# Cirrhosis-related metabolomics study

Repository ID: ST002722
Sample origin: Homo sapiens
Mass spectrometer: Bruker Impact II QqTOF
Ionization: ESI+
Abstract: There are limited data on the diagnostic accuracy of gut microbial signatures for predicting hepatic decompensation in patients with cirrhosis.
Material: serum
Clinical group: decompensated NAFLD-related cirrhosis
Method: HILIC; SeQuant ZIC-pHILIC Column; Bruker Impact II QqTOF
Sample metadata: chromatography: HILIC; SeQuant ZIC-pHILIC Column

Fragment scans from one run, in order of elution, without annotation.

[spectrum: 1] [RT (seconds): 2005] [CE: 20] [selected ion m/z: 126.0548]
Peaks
125.0715 [100%]

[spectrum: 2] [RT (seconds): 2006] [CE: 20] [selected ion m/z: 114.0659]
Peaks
70.0651 [74%] / 114.0662 [100%]

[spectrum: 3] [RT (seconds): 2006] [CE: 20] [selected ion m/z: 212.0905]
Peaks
212.0933 [100%]

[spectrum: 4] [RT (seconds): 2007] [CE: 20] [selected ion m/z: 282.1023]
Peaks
73.0296 [80%] / 282.1025 [100%]

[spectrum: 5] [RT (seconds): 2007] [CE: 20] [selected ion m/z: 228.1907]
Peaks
81.0697 [33%] / 83.0858 [53%] / 95.0855 [100%] / 109.1012 [50%]

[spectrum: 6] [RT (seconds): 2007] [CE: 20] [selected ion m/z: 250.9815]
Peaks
196.9658 [53%] / 223.9767 [100%] / 241.9871 [98%]

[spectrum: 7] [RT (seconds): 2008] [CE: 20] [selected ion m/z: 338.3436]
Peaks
90.0548 [100%] / 338.3439 [56%]

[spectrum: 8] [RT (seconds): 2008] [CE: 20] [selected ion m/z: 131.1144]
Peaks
86.0966 [100%]

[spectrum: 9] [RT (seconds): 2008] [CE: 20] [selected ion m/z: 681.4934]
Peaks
607.3908 [23%] / 663.4553 [100%] / 664.4594 [49%] / 665.4678 [15%]

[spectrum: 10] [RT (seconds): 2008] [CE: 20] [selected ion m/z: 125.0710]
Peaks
84.0443 [70%] / 125.0712 [100%]

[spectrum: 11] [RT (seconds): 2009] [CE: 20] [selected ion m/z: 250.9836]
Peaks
196.9652 [58%] / 223.9762 [100%] / 241.9887 [89%] / 250.9868 [70%]

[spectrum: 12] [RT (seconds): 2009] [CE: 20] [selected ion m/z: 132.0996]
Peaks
86.0965 [100%]

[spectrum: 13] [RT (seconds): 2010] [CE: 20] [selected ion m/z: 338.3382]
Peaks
90.0549 [100%]

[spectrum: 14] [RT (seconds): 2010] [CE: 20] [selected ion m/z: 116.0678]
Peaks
70.0653 [48%] / 72.0809 [100%] / 114.0652 [24%]

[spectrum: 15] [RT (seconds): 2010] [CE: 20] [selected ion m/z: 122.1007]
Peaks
122.0967 [100%]

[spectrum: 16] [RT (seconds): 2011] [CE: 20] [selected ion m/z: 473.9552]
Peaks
464.9568 [92%] / 473.9586 [100%]

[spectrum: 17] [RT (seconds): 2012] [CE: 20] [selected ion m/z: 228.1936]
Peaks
67.0543 [62%] / 81.0710 [69%] / 95.0853 [100%] / 109.1019 [81%]

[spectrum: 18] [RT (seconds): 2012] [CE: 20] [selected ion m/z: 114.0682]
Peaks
70.0649 [72%] / 114.0672 [100%]

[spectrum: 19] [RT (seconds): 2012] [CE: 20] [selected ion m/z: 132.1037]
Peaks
86.0966 [100%] / 89.0704 [47%]

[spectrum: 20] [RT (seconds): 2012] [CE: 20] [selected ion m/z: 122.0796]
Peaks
122.0963 [100%]

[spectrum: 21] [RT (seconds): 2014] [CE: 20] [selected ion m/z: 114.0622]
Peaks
70.0653 [100%] / 114.0660 [97%]

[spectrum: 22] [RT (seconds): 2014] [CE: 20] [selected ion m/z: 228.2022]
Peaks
67.0545 [80%] / 81.0698 [100%] / 95.0862 [70%] / 109.1021 [62%]

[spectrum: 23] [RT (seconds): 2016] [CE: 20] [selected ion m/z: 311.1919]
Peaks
91.0542 [100%] / 149.0236 [28%]

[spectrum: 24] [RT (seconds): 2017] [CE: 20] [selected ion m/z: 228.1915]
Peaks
67.0547 [72%] / 69.0700 [69%] / 81.0699 [71%] / 95.0857 [100%] / 109.1017 [82%]

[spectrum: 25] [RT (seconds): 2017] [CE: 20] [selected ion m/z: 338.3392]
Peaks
90.0552 [83%] / 97.1016 [66%] / 338.3430 [100%]

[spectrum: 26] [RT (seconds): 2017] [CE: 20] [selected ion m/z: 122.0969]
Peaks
122.0965 [100%]

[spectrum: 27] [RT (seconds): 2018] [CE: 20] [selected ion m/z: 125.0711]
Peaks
84.0448 [78%] / 125.0711 [100%]

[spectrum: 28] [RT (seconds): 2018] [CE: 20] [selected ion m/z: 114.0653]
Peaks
70.0651 [52%] / 114.0666 [100%]

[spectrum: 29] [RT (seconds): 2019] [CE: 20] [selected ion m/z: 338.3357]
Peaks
90.0552 [84%] / 338.3396 [100%]

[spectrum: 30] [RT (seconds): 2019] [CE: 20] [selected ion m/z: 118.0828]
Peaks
72.0804 [100%]

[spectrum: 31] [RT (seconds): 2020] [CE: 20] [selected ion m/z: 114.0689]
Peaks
70.0655 [97%] / 114.0674 [100%]

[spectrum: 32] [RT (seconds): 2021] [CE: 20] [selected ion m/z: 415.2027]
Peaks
119.0855 [100%]

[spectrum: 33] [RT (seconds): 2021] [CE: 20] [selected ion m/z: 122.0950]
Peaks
122.0956 [100%]

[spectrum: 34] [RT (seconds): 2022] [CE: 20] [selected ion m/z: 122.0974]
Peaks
122.0969 [100%]

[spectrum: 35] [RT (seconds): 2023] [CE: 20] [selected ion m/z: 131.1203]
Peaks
86.0963 [100%]

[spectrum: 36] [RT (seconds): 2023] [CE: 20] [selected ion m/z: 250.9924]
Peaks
196.9660 [40%] / 223.9765 [100%] / 241.9878 [80%]

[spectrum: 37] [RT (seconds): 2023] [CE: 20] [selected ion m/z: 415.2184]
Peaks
119.0854 [100%]

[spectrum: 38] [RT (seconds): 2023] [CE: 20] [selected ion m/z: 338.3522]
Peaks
90.0550 [100%]

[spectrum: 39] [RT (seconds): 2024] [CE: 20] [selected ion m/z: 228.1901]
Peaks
67.0538 [47%] / 81.0704 [81%] / 95.0865 [100%] / 109.1015 [79%]

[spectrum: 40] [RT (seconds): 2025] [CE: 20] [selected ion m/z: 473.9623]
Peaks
464.9555 [89%] / 473.9581 [100%]

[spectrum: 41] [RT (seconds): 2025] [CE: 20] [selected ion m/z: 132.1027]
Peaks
86.0971 [100%]

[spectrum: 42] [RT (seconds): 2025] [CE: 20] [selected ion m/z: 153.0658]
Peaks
95.0605 [100%]

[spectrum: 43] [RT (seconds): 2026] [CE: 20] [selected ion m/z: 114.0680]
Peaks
70.0653 [87%] / 114.0664 [100%]

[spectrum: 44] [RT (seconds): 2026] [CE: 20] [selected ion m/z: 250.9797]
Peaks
196.9656 [71%] / 223.9755 [100%] / 241.9861 [89%]

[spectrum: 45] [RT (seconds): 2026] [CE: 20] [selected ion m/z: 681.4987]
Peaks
607.3949 [16%] / 608.3922 [9%] / 663.4543 [100%] / 664.4559 [38%] / 665.4554 [12%]

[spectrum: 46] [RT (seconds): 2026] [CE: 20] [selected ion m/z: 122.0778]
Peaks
122.0966 [100%]

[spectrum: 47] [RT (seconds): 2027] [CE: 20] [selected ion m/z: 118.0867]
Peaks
72.0808 [100%]

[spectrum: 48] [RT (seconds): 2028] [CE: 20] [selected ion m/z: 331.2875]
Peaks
91.0550 [100%] / 149.0214 [43%]

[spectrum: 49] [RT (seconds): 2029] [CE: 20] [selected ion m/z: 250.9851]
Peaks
196.9653 [75%] / 223.9765 [100%] / 241.9863 [92%] / 250.9874 [45%]

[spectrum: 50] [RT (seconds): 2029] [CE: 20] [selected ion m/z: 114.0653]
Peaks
70.0653 [71%] / 114.0670 [100%]

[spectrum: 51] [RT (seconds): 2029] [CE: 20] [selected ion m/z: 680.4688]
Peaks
607.3947 [25%] / 608.3976 [11%] / 663.4544 [100%] / 664.4576 [41%] / 665.4617 [8%]

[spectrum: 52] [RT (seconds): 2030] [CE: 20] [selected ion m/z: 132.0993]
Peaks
86.0966 [100%]

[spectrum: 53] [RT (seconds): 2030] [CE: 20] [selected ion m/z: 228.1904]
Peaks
81.0701 [100%] / 95.0852 [88%]

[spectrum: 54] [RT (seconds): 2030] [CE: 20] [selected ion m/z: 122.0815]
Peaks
122.0966 [100%]

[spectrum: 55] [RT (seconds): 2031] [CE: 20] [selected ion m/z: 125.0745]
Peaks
84.0450 [73%] / 125.0706 [100%]

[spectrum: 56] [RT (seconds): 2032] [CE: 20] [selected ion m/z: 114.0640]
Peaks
70.0655 [66%] / 114.0664 [100%]

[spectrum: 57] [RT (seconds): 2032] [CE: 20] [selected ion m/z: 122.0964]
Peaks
122.0969 [100%]

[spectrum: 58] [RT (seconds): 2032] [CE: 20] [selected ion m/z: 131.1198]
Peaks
86.0964 [100%]

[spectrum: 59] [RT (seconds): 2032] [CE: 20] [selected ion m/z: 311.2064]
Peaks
91.0542 [100%] / 149.0237 [30%]

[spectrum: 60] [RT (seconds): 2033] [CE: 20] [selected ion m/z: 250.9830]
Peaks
196.9656 [52%] / 223.9760 [100%] / 241.9866 [88%]
